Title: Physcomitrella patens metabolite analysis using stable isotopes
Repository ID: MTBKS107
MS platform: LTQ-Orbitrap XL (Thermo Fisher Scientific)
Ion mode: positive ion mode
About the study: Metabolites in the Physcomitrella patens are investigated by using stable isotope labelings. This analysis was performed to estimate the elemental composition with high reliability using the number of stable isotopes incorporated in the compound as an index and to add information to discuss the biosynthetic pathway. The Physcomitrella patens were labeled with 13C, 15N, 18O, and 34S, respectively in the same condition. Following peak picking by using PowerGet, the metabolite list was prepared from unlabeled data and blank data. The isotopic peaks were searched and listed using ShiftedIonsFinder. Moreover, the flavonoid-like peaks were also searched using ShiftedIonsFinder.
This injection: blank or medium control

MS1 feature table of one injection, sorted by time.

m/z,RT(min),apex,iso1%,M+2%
322.078,53.27,4.4e3,-,-
561.129,53.27,3.7e3,-,-
902.396,53.27,3.0e3,80,-
578.474,53.27,3.0e3,-,-
355.071,53.31,2.5e4,25,13
558.170,53.31,2.3e4,16,-
224.064,53.31,8.7e3,-,-
603.445,53.31,5.4e3,-,-
447.118,53.31,5.1e3,-,-
628.500,53.46,1.4e4,39,-
891.822,53.46,5.9e3,43,-
895.494,53.46,4.0e3,-,-
836.559,53.51,8.3e3,29,-
936.663,53.51,4.9e3,-,-
760.579,53.51,4.2e3,-,-
1226.342,53.51,3.5e3,-,-
806.459,53.61,6.7e3,-,-
584.474,53.66,1.8e4,27,-
866.291,53.66,3.3e3,-,-
853.274,53.66,3.0e3,-,-
894.493,53.70,4.9e3,-,-
605.403,53.70,4.2e3,-,-
721.508,53.70,3.7e3,-,-
540.448,53.76,2.5e4,26,-
835.555,53.76,2.0e4,-,-
545.403,53.76,1.6e4,21,-
1310.381,53.76,1.3e4,75,-
589.430,53.76,1.2e4,-,-
1308.382,53.76,1.1e4,-,-
554.463,53.76,1.0e4,-,-
670.243,53.76,9.3e3,41,27
633.456,53.76,7.6e3,-,-
561.377,53.76,6.6e3,-,-
559.419,53.76,4.7e3,-,-
580.516,53.76,4.6e3,-,-
744.584,53.76,4.3e3,-,-
649.430,53.76,4.3e3,-,-
850.223,53.76,4.2e3,-,-
693.456,53.76,4.1e3,-,-
851.226,53.76,4.0e3,75,-
515.393,53.76,4.0e3,-,-
864.240,53.76,3.3e3,-,-
749.540,53.76,3.0e3,-,-
656.546,53.76,3.0e3,-,-
865.240,53.76,3.0e3,-,-
890.818,53.81,1.1e4,-,-
684.258,53.81,2.9e3,-,-
501.377,53.96,1.3e4,24,-
672.527,53.96,1.0e4,33,-
1244.826,53.96,7.1e3,75,-
700.558,53.96,6.2e3,-,-
705.513,53.96,3.0e3,-,-
555.467,53.96,2.9e3,-,-
496.422,54.00,2.2e4,24,-
1013.670,54.00,1.6e4,63,18
510.437,54.00,6.3e3,-,-
1020.772,54.00,5.4e3,72,-
1006.757,54.06,3.0e4,66,26
453.399,54.06,4.3e3,-,-
427.379,54.31,3.4e3,-,-
352.321,54.36,4.4e3,-,-
449.361,54.36,3.0e3,-,-
724.507,54.41,1.4e4,42,-
679.449,54.41,1.1e4,43,-
656.532,54.41,5.4e3,30,81
369.298,54.41,4.9e3,-,-
649.465,54.41,4.6e3,-,-
197.697,54.41,3.4e3,-,-
766.518,54.41,3.3e3,46,-
779.230,54.41,3.3e3,-,-
632.511,54.41,3.1e3,-,-
806.688,54.41,3.0e3,-,-
780.533,54.41,2.9e3,-,-
545.403,54.46,9.3e3,-,-
701.431,54.46,8.2e3,48,-
776.233,54.61,1.7e4,-,-
791.250,54.61,5.0e3,-,-
517.351,54.61,3.2e3,-,-
778.230,54.76,6.7e3,-,-
452.395,54.81,1.6e4,-,-
457.351,54.81,1.3e4,20,-
538.520,54.81,7.0e3,29,-
466.411,54.81,6.6e3,-,-
1383.402,54.81,3.4e3,-,-
536.166,54.86,3.3e3,-,-
642.531,54.86,3.3e3,-,-
408.369,54.96,1.5e4,24,-
1309.383,54.96,1.4e4,-,-
422.385,54.96,6.9e3,-,-
413.324,54.96,6.3e3,-,-
1107.675,54.96,5.5e3,-,-
612.505,54.96,4.6e3,-,-
617.461,54.96,3.4e3,-,-
524.504,54.96,3.0e3,-,-
1013.306,55.11,1.8e4,70,-
1012.306,55.11,1.7e4,-,-
998.290,55.11,1.7e4,-,-
696.476,55.11,1.7e4,46,-
1006.757,55.11,1.6e4,60,-
882.475,55.11,1.3e4,53,-
